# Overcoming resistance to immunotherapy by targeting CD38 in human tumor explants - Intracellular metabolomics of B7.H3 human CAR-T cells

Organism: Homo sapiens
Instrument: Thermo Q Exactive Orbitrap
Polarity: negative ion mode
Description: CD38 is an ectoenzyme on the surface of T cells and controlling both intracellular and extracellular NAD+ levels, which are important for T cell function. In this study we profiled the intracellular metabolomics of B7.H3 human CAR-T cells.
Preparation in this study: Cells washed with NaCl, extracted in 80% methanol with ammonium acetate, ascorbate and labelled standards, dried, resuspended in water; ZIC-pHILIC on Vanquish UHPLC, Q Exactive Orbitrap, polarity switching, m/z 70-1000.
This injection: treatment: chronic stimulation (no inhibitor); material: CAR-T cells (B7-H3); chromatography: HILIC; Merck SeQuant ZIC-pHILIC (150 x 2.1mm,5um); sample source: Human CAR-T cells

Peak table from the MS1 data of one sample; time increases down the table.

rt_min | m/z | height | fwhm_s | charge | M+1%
8.79 | 199.024 | 2.9e5 | 10 | - | -
8.79 | 294.179 | 2.9e5 | 17 | - | -
8.79 | 335.090 | 2.9e5 | 5 | - | -
8.79 | 331.067 | 2.5e5 | 10 | - | -
8.79 | 242.961 | 2.4e5 | 8 | - | -
8.79 | 419.063 | 2.4e5 | 8 | - | -
8.79 | 210.972 | 2.4e5 | 9 | - | -
8.79 | 228.051 | 2.2e5 | 12 | - | -
8.79 | 236.105 | 1.8e5 | 9 | - | -
8.81 | 175.024 | 1.0e6 | 13 | - | -
8.81 | 162.839 | 9.6e5 | 12 | - | -
8.81 | 277.056 | 8.9e5 | 13 | - | -
8.81 | 82.954 | 7.2e5 | 10 | - | -
8.81 | 168.836 | 4.1e5 | 10 | - | -
8.81 | 125.024 | 4.1e5 | 92 | - | -
8.81 | 173.045 | 3.9e5 | 10 | - | -
8.81 | 229.035 | 3.6e5 | 12 | - | -
8.81 | 233.030 | 3.0e5 | 12 | - | -
8.81 | 84.951 | 2.3e5 | 12 | - | -
8.81 | 409.025 | 1.9e5 | 9 | - | -
8.83 | 160.842 | 9.5e5 | 12 | - | -
8.83 | 143.035 | 3.8e5 | 11 | - | -
8.83 | 360.970 | 3.0e5 | 8 | - | -
8.83 | 155.035 | 2.5e5 | 20 | - | -
8.83 | 186.982 | 2.1e5 | 6 | - | -
8.83 | 287.040 | 2.0e5 | 22 | - | -
8.83 | 349.077 | 1.8e5 | 11 | - | -
8.85 | 132.868 | 1.2e6 | 15 | - | -
8.85 | 199.805 | 1.0e6 | 8 | - | -
8.85 | 134.865 | 8.6e5 | 14 | - | -
8.85 | 170.093 | 7.8e5 | 16 | - | -
8.85 | 154.014 | 5.8e5 | 16 | - | -
8.85 | 74.962 | 4.6e5 | 7 | - | -
8.85 | 307.030 | 4.3e5 | 7 | - | -
8.85 | 423.089 | 4.2e5 | 7 | - | -
8.85 | 136.863 | 3.7e5 | 13 | - | -
8.85 | 447.138 | 3.2e5 | 7 | - | -
8.85 | 364.118 | 2.9e5 | 10 | - | -
8.85 | 201.802 | 2.8e5 | 7 | - | -
8.85 | 221.032 | 2.5e5 | 6 | - | -
8.85 | 215.056 | 2.4e5 | 9 | - | -
8.85 | 353.036 | 2.2e5 | 10 | - | -
8.85 | 136.004 | 2.1e5 | 7 | - | -
8.85 | 396.046 | 1.8e5 | 6 | - | -
8.85 | 152.083 | 1.7e5 | 15 | - | -
8.87 | 391.088 | 1.1e6 | 14 | 1 | 20
8.87 | 139.051 | 3.4e5 | 15 | - | -
8.87 | 162.070 | 3.2e5 | 10 | - | -
8.87 | 407.083 | 3.1e5 | 27 | - | -
8.87 | 233.066 | 2.4e5 | 8 | - | -
8.87 | 128.983 | 2.4e5 | 17 | - | -
8.87 | 100.004 | 1.9e5 | 17 | - | -
8.89 | 222.999 | 1.2e6 | 8 | - | -
8.89 | 294.082 | 7.9e5 | 14 | - | -
8.89 | 364.069 | 5.9e5 | 8 | - | -
8.89 | 226.048 | 5.0e5 | 11 | - | -
8.89 | 196.025 | 4.3e5 | 10 | - | -
8.89 | 192.988 | 4.1e5 | 9 | - | -
8.89 | 224.996 | 3.9e5 | 8 | - | -
8.89 | 219.070 | 2.6e5 | 8 | - | -
8.89 | 321.064 | 2.5e5 | 13 | - | -
8.89 | 336.109 | 2.3e5 | 13 | - | -
8.89 | 363.073 | 2.2e5 | 8 | - | -
8.89 | 325.041 | 2.2e5 | 7 | - | -
8.89 | 237.003 | 2.0e5 | 15 | - | -
8.89 | 228.964 | 1.9e5 | 6 | - | -
8.89 | 130.062 | 1.8e5 | 6 | - | -
8.89 | 255.822 | 1.7e5 | 6 | - | -
8.91 | 179.019 | 6.6e5 | 20 | - | -
8.91 | 397.110 | 5.5e5 | 8 | - | -
8.91 | 405.095 | 5.0e5 | 6 | - | -
8.91 | 348.074 | 4.3e5 | 7 | - | -
8.91 | 319.047 | 4.1e5 | 17 | - | -
8.91 | 336.046 | 3.1e5 | 11 | - | -
8.91 | 378.064 | 2.7e5 | 7 | - | -
8.91 | 380.064 | 2.4e5 | 16 | - | -
8.91 | 181.027 | 1.7e5 | 9 | - | -
8.93 | 130.051 | 1.1e6 | 13 | - | -
8.93 | 352.057 | 9.6e5 | 14 | - | -
8.93 | 308.067 | 9.3e5 | 14 | - | -
8.93 | 354.056 | 5.7e5 | 13 | - | -
8.93 | 329.072 | 2.9e5 | 10 | - | -
8.93 | 165.054 | 2.6e5 | 13 | - | -
8.93 | 293.068 | 2.6e5 | 14 | - | -
8.93 | 165.060 | 2.0e5 | 12 | - | -
8.95 | 75.008 | 8.5e5 | 7 | - | -
8.95 | 345.067 | 5.5e5 | 15 | - | -
8.95 | 80.012 | 4.0e5 | 43 | - | -
8.95 | 152.996 | 3.4e5 | 13 | - | -
8.95 | 411.028 | 3.2e5 | 6 | - | -
8.95 | 188.026 | 2.6e5 | 21 | - | -
8.95 | 244.980 | 2.2e5 | 9 | - | -
8.97 | 357.067 | 7.4e5 | 15 | - | -
8.97 | 375.052 | 3.5e5 | 13 | - | -
8.97 | 327.057 | 3.4e5 | 10 | - | -
8.97 | 290.099 | 2.2e5 | 28 | - | -
8.97 | 264.040 | 1.9e5 | 10 | - | -
8.97 | 101.004 | 1.8e5 | 5 | - | -
8.97 | 271.018 | 1.8e5 | 13 | - | -
8.99 | 76.970 | 1.4e6 | 46 | - | -
8.99 | 373.044 | 1.1e6 | 10 | - | -
8.99 | 334.058 | 8.4e5 | 11 | - | -
8.99 | 369.044 | 6.1e5 | 10 | - | -
8.99 | 84.770 | 4.6e5 | 9 | - | -
8.99 | 263.021 | 3.9e5 | 14 | - | -
8.99 | 361.056 | 3.7e5 | 11 | - | -
8.99 | 497.095 | 2.7e5 | 14 | - | -
8.99 | 457.043 | 2.4e5 | 12 | - | -
8.99 | 513.108 | 2.3e5 | 6 | - | -
8.99 | 729.131 | 2.3e5 | 7 | - | -
8.99 | 451.021 | 2.3e5 | 8 | - | -
8.99 | 257.077 | 2.2e5 | 13 | - | -
8.99 | 428.095 | 2.2e5 | 17 | - | -
8.99 | 225.007 | 2.2e5 | 10 | - | -
9.00 | 541.099 | 8.1e5 | 8 | - | -
9.00 | 442.051 | 5.8e5 | 13 | - | -
9.00 | 265.037 | 4.9e5 | 15 | - | -
9.00 | 165.098 | 3.9e5 | 7 | - | -
9.00 | 190.040 | 3.7e5 | 13 | - | -
9.00 | 270.013 | 3.0e5 | 15 | - | -
9.00 | 317.050 | 1.8e5 | 27 | - | -
9.02 | 268.017 | 1.5e6 | 16 | - | -
9.02 | 191.036 | 1.4e6 | 15 | - | -
9.02 | 92.047 | 1.2e6 | 12 | - | -
9.02 | 443.047 | 1.1e6 | 13 | - | -
9.02 | 549.084 | 3.9e5 | 7 | - | -
9.02 | 202.996 | 3.6e5 | 10 | - | -
9.02 | 165.017 | 3.1e5 | 10 | - | -
9.02 | 227.014 | 2.9e5 | 16 | - | -
9.02 | 143.107 | 2.8e5 | 160 | - | -
9.02 | 409.079 | 2.1e5 | 14 | - | -
9.02 | 248.077 | 1.8e5 | 21 | - | -
9.04 | 383.063 | 6.9e5 | 14 | - | -
9.04 | 306.051 | 4.4e5 | 12 | - | -
9.04 | 417.051 | 3.7e5 | 13 | - | -
9.04 | 451.089 | 2.7e5 | 10 | - | -
9.04 | 392.063 | 2.0e5 | 10 | - | -
9.06 | 325.058 | 6.5e5 | 10 | - | -
9.06 | 521.024 | 3.7e5 | 7 | - | -
9.06 | 479.084 | 2.9e5 | 13 | - | -
9.06 | 347.042 | 2.5e5 | 8 | - | -
9.06 | 382.067 | 2.5e5 | 12 | - | -
9.06 | 109.040 | 2.4e5 | 38 | - | -
9.06 | 299.051 | 2.4e5 | 10 | - | -
9.06 | 382.079 | 2.2e5 | 17 | - | -
9.06 | 520.028 | 2.2e5 | 7 | - | -
9.06 | 171.041 | 2.1e5 | 16 | - | -
9.06 | 377.053 | 2.0e5 | 8 | - | -
9.08 | 381.084 | 9.7e5 | 9 | - | -
9.08 | 351.093 | 3.2e5 | 12 | - | -
9.08 | 227.067 | 2.4e5 | 9 | - | -
9.08 | 230.030 | 1.9e5 | 8 | - | -
9.08 | 411.095 | 1.9e5 | 16 | - | -
9.10 | 249.025 | 1.3e6 | 15 | 1 | 8
9.10 | 345.995 | 7.7e5 | 10 | - | -
9.10 | 228.993 | 6.0e5 | 24 | - | -
9.10 | 219.175 | 3.5e5 | 34 | - | -
9.10 | 352.093 | 3.4e5 | 18 | - | -
9.10 | 271.056 | 3.2e5 | 16 | - | -
9.10 | 419.063 | 3.1e5 | 9 | - | -
9.10 | 364.005 | 2.7e5 | 10 | - | -
9.10 | 380.088 | 2.6e5 | 8 | - | -
9.10 | 149.035 | 2.2e5 | 10 | - | -
9.10 | 403.051 | 2.2e5 | 9 | - | -
9.10 | 209.020 | 2.1e5 | 9 | - | -
9.12 | 335.062 | 1.3e6 | 10 | - | -
9.12 | 365.002 | 1.2e6 | 10 | 1 | 11
9.12 | 166.054 | 1.0e6 | 101 | - | -
9.12 | 155.994 | 1.0e6 | 10 | - | -
9.12 | 331.048 | 7.9e5 | 9 | - | -
9.12 | 151.051 | 7.7e5 | 9 | - | -
9.12 | 169.061 | 5.7e5 | 14 | - | -
9.12 | 424.968 | 4.4e5 | 9 | - | -
9.12 | 265.056 | 3.9e5 | 17 | - | -
9.12 | 170.833 | 2.8e5 | 9 | - | -
9.12 | 179.056 | 2.7e5 | 20 | - | -
9.12 | 360.971 | 2.3e5 | 10 | - | -
9.12 | 199.072 | 2.3e5 | 18 | - | -
9.12 | 282.993 | 2.1e5 | 16 | - | -
9.12 | 229.046 | 2.0e5 | 10 | - | -
9.12 | 330.051 | 2.0e5 | 9 | - | -
9.12 | 223.045 | 1.8e5 | 17 | - | -
9.12 | 449.076 | 1.8e5 | 6 | - | -
9.12 | 353.036 | 1.8e5 | 16 | - | -
9.12 | 221.056 | 1.7e5 | 9 | - | -
9.12 | 409.025 | 1.7e5 | 9 | - | -
9.14 | 435.078 | 1.1e6 | 13 | 1 | 17
9.14 | 377.072 | 3.9e5 | 12 | - | -
9.14 | 208.934 | 3.7e5 | 12 | - | -
9.14 | 263.040 | 2.9e5 | 15 | - | -
9.14 | 242.030 | 2.9e5 | 10 | - | -
9.14 | 123.056 | 2.6e5 | 31 | - | -
9.14 | 361.007 | 2.2e5 | 12 | - | -
9.14 | 283.029 | 2.0e5 | 15 | - | -
9.14 | 257.924 | 1.7e5 | 14 | - | -
9.16 | 203.019 | 8.4e5 | 10 | - | -
9.16 | 232.924 | 5.2e5 | 16 | - | -
9.16 | 371.062 | 2.2e5 | 14 | - | -
9.16 | 333.046 | 1.9e5 | 20 | - | -
9.16 | 174.954 | 1.8e5 | 17 | - | -
